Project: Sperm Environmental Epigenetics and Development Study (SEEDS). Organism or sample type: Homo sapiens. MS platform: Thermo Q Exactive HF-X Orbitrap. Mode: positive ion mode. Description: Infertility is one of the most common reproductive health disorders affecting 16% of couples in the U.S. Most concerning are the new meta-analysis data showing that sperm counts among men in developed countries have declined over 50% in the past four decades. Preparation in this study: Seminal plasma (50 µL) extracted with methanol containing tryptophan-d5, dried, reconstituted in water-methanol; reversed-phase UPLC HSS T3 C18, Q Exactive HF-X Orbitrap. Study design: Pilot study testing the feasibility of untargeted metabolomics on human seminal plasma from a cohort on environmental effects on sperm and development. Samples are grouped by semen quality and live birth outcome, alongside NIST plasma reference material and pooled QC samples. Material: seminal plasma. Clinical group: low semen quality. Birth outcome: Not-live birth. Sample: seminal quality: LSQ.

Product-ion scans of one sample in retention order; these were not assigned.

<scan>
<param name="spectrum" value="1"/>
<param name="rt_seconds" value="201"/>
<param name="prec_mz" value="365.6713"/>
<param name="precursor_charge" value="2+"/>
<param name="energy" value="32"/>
<mzs>72.0807 84.0808 88.0394 129.1022 209.0920 240.1335 262.1406 313.1516 372.1865 373.1709</mzs>
<intensities>35 42 46 100 38 42 36 40 35 47</intensities>
</scan>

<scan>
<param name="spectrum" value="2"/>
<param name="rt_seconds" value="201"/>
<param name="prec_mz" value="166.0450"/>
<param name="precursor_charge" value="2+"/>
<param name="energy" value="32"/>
<mzs>120.0808 131.0491</mzs>
<intensities>100 4</intensities>
</scan>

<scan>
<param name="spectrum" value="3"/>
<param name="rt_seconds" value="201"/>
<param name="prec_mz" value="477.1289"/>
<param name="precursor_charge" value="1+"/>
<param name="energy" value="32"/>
<mzs>185.0231 230.0492 248.0593 252.0654 287.0720 304.0978 322.1064 358.1073 433.1394 477.1305</mzs>
<intensities>11 13 31 23 9 23 10 41 100 69</intensities>
</scan>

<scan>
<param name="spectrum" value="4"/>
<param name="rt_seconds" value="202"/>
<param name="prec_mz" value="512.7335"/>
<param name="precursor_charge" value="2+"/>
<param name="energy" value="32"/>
<mzs>110.0714 136.0887 164.0819 319.1397 386.2037 400.2014 400.7001 409.2068 490.7386 491.2401</mzs>
<intensities>78 18 8 9 13 19 8 12 100 44</intensities>
</scan>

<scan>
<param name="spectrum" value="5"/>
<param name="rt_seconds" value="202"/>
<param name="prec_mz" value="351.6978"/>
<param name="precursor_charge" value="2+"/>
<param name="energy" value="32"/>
<mzs>84.0444 102.0551 222.6553 286.1465 286.6436 287.1804 295.1558 342.6949 343.1855 351.6978</mzs>
<intensities>21 10 10 12 9 9 44 12 10 100</intensities>
</scan>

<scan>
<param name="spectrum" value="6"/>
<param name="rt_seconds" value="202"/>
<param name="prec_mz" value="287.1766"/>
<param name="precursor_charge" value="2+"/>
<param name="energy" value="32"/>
<mzs>70.0652 84.0444 86.0964 175.1192 221.6297 222.6583 230.6350 231.1360 278.1721 287.1770</mzs>
<intensities>13 12 13 10 9 8 62 11 8 100</intensities>
</scan>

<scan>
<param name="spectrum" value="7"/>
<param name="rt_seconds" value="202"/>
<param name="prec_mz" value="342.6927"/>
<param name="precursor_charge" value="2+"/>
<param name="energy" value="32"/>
<mzs>84.0808 110.0714 129.1020 136.0768 164.0822 221.1026 327.4945 327.8293 342.6938 400.2043</mzs>
<intensities>43 100 19 42 19 23 57 27 20 18</intensities>
</scan>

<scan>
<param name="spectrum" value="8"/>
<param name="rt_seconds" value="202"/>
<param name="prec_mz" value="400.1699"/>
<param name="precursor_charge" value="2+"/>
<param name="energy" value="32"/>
<mzs>70.0652 87.0553 88.0394 98.0238 113.0709 116.0707 140.0343 348.1410 386.2144 501.2408</mzs>
<intensities>100 12 17 10 9 59 12 9 9 11</intensities>
</scan>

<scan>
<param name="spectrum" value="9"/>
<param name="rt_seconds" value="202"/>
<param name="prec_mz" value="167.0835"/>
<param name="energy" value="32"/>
<mzs>120.0809 121.0843 132.0526</mzs>
<intensities>15 100 4</intensities>
</scan>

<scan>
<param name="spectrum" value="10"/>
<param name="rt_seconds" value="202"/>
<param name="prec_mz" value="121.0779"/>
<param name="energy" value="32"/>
<mzs>92.0578 93.0693 94.0734 103.0537 104.0576 119.0684</mzs>
<intensities>6 7 27 7 100 4</intensities>
</scan>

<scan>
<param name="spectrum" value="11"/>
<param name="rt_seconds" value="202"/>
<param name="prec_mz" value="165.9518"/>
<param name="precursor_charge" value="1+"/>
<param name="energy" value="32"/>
<mzs>103.0543 120.0809 131.0493</mzs>
<intensities>3 100 3</intensities>
</scan>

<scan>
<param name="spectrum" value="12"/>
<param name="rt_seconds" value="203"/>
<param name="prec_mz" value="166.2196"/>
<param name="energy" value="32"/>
<mzs>103.0543 120.0808 131.0493</mzs>
<intensities>3 100 4</intensities>
</scan>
